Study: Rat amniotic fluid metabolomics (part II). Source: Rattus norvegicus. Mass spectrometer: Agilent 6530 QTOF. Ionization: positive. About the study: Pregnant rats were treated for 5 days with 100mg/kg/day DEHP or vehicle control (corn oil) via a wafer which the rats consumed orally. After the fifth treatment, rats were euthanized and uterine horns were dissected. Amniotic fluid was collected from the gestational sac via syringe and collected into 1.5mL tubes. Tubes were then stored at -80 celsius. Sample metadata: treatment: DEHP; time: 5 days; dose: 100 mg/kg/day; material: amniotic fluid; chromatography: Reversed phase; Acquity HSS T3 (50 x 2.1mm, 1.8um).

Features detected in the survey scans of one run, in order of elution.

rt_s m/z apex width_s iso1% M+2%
1556 799.668 2.0e3 9 - -
1556 715.530 5.7e3 7 49 20
1556 158.995 2.6e3 22 - -
1556 411.812 2.3e3 6 - -
1557 857.746 2.1e3 41 - -
1558 419.309 2.1e3 8 55 -
1559 603.497 4.4e3 6 44 -
1559 127.981 6.0e3 9 - -
1559 295.193 2.9e3 23 - -
1560 587.549 3.7e3 5 40 -
1560 616.563 7.0e3 5 39 12
1562 329.242 5.2e3 5 39 -
1562 657.489 2.1e3 6 46 -
1562 133.971 1.9e3 10 - -
1562 286.932 2.0e3 14 - -
1563 692.544 3.3e3 7 - -
1563 191.022 2.2e3 44 - -
1564 214.983 2.3e3 10 - -
1564 424.816 2.9e3 6 76 -
1564 295.197 2.6e3 5 - -
1564 730.576 2.6e3 8 62 -
1564 128.978 2.1e3 19 - -
1564 205.988 2.1e3 45 - -
1565 185.110 4.7e3 38 - -
1566 409.773 5.8e3 7 46 -
1566 780.590 4.8e3 6 49 -
1566 384.766 2.9e3 9 61 -
1567 882.764 2.6e3 5 - -
1567 906.760 1.1e4 72 - -
1567 903.741 7.7e3 49 67 -
1567 270.935 3.1e3 65 - -
1568 182.970 3.9e3 38 - -
1568 295.194 2.8e3 7 - -
1568 748.621 2.3e3 9 52 -
1568 879.743 2.0e3 39 - -
1569 127.957 9.0e3 17 - -
1569 813.684 3.0e3 9 56 25
1569 393.789 1.9e3 9 61 -
1570 239.149 1.9e3 28 - -
1570 426.319 3.8e3 7 51 -
1570 229.941 2.5e3 20 - -
1571 147.955 3.8e3 69 - -
1571 167.065 5.6e3 32 - -
1571 360.324 4.4e3 41 - -
1572 336.223 2.5e3 27 - -
1572 128.982 2.0e3 6 - -
1573 127.981 6.5e3 17 - -
1573 117.955 2.8e3 13 - -
1573 304.261 2.6e3 24 - -
1573 157.084 2.4e3 81 - -
1573 323.229 2.1e3 24 - -
1574 309.209 2.9e3 31 - -
1574 336.224 2.5e3 22 - -
1574 214.985 2.3e3 13 - -
1574 629.513 3.4e3 7 37 -
1574 370.356 2.0e3 37 - -
1574 653.514 2.0e3 5 40 -
1575 395.221 2.0e3 19 - -
1576 295.192 3.1e3 5 - -
1576 128.979 2.1e3 13 - -
1577 155.126 2.0e3 4 - -
1578 304.250 3.1e3 4 - -
1578 158.995 2.9e3 47 - -
1579 305.016 2.7e3 16 - -
1579 167.064 5.3e3 3 - -
1580 304.950 2.2e3 21 - -
1581 229.942 2.9e3 36 - -
1581 455.288 3.0e3 7 53 -
1581 741.545 2.6e3 9 60 22
1581 146.959 2.3e3 10 - -
1582 178.950 2.4e3 55 - -
1583 167.067 4.7e3 7 - -
1583 295.195 2.6e3 18 - -
1583 642.525 9.0e3 6 27 -
1583 146.956 2.5e3 10 - -
1583 871.624 1.9e3 7 - -
1584 170.989 2.4e3 27 - -
1586 144.978 4.2e3 16 - -
1586 142.032 2.1e3 7 - -
1587 309.206 2.2e3 6 - -
1588 903.717 5.7e3 3 - -
1588 468.797 2.5e3 9 - -
1588 305.018 2.5e3 3 - -
1588 117.958 2.3e3 10 - -
1588 229.938 2.1e3 8 - -
1589 435.306 6.4e3 7 53 -
1589 812.615 3.6e3 6 - -
1589 463.283 2.8e3 10 55 -
1589 989.596 2.1e3 6 63 -
1589 897.644 4.0e3 8 - -
1589 893.628 4.0e3 6 64 61
1589 832.653 3.2e3 6 106 -
1589 887.610 2.7e3 7 68 -
1590 468.296 5.1e3 8 - -
1590 436.305 3.5e3 7 52 -
1590 908.607 2.2e3 7 84 46
1591 820.664 3.7e3 6 65 26
1591 834.668 2.0e3 6 - -
1591 950.727 2.1e3 20 - -
1592 904.744 3.3e3 22 - -
1593 272.944 3.2e3 9 - -
1593 144.065 2.8e3 3 - -
1593 167.065 4.6e3 7 - -
1593 290.937 1.9e3 6 - -
1594 640.587 4.4e3 5 52 -
1594 626.572 2.0e3 7 63 -
1594 623.501 2.5e3 6 44 -
1595 317.242 6.9e3 6 44 -
1595 633.496 2.6e3 6 - -
1595 577.519 3.0e3 7 40 -
1595 295.199 2.1e3 3 - -
1596 669.563 3.3e3 2 - -
1597 127.957 8.9e3 16 - -
1597 717.546 3.8e3 12 51 -
1597 856.738 2.6e3 4 - -
1598 117.956 2.6e3 21 - -
1599 205.986 1.9e3 5 - -
1601 309.208 2.6e3 9 - -
1601 168.016 2.2e3 7 - -
1601 127.964 8.4e3 3 - -
1601 144.065 2.8e3 16 - -
1602 691.529 8.3e3 7 51 28
1602 318.949 2.0e3 14 - -
1602 304.261 3.0e3 11 - -
1602 214.985 2.2e3 24 - -
1605 178.951 2.0e3 6 - -
1606 295.193 2.8e3 5 - -
1607 672.578 5.1e3 51 - -
1607 360.324 4.3e3 23 - -
1608 649.517 4.0e3 9 45 -
1608 304.263 2.3e3 5 - -
1608 133.970 2.1e3 22 - -
1609 127.983 5.4e3 5 - -
1609 305.019 2.4e3 4 - -
1609 128.979 2.3e3 9 - -
1611 309.208 2.6e3 7 - -
1611 711.573 2.0e3 4 - -
1611 659.507 2.0e3 10 - -
1611 144.979 4.6e3 31 - -
1612 666.603 2.0e3 9 - -
1613 330.250 6.3e3 8 53 -
1613 763.178 4.7e3 6 68 52
1613 155.128 2.6e3 135 - -
1613 693.547 1.0e4 9 52 -
1613 395.224 2.2e3 44 - -
1613 758.221 1.9e3 8 - -
1614 342.251 4.6e3 7 53 -
1614 272.947 3.7e3 30 - -
1614 603.535 1.9e3 7 51 -
1614 414.320 2.5e3 7 - -
1615 683.504 2.5e3 8 53 -
1615 170.989 1.9e3 16 - -
1616 305.019 2.5e3 6 - -
1616 295.196 3.0e3 29 - -
1616 323.227 2.2e3 34 - -
1618 191.021 2.1e3 14 - -
1619 360.326 3.5e3 7 - -
1619 900.715 2.8e3 47 - -
1619 295.192 2.8e3 6 - -
1619 128.981 2.5e3 5 - -
1619 670.598 2.0e3 7 - -
1620 950.728 4.1e3 48 - -
1620 625.517 2.8e3 6 - -
1620 117.956 2.4e3 18 - -
1621 899.708 3.9e3 105 - -
1621 712.570 2.0e3 19 - -
1621 949.725 5.9e3 52 - -
1621 420.319 5.2e3 9 55 -
1621 801.684 3.9e3 9 48 16
1621 270.934 2.6e3 15 - -
1622 815.699 3.8e3 9 49 18
1623 427.327 5.3e3 9 61 -
1624 185.111 4.8e3 45 - -
1624 144.979 4.2e3 88 - -
1624 128.979 2.5e3 7 - -
1624 304.947 2.0e3 10 - -
1625 711.566 3.5e3 29 - -
1625 951.734 2.4e3 50 - -
1625 127.964 8.8e3 7 - -
1625 147.951 3.0e3 3 - -
1627 168.015 1.9e3 35 - -
1628 147.956 3.3e3 9 - -
1628 170.992 1.9e3 7 - -
1628 169.083 2.4e3 5 - -
1628 239.150 2.1e3 5 - -
1629 336.223 2.8e3 49 - -
1630 178.950 2.3e3 37 - -
1630 191.022 2.1e3 19 - -
1631 425.826 2.5e3 8 - -
1631 323.224 2.0e3 4 - -
1632 694.558 2.6e3 10 - -
1632 897.694 2.4e3 5 - -
1632 128.983 1.9e3 5 - -
1632 309.211 2.7e3 14 - -
1632 117.959 2.7e3 3 - -
1632 270.935 2.5e3 41 - -
1633 158.995 2.8e3 85 - -
1633 360.323 4.3e3 16 - -
1633 309.207 3.0e3 10 - -
1634 128.978 2.1e3 8 - -
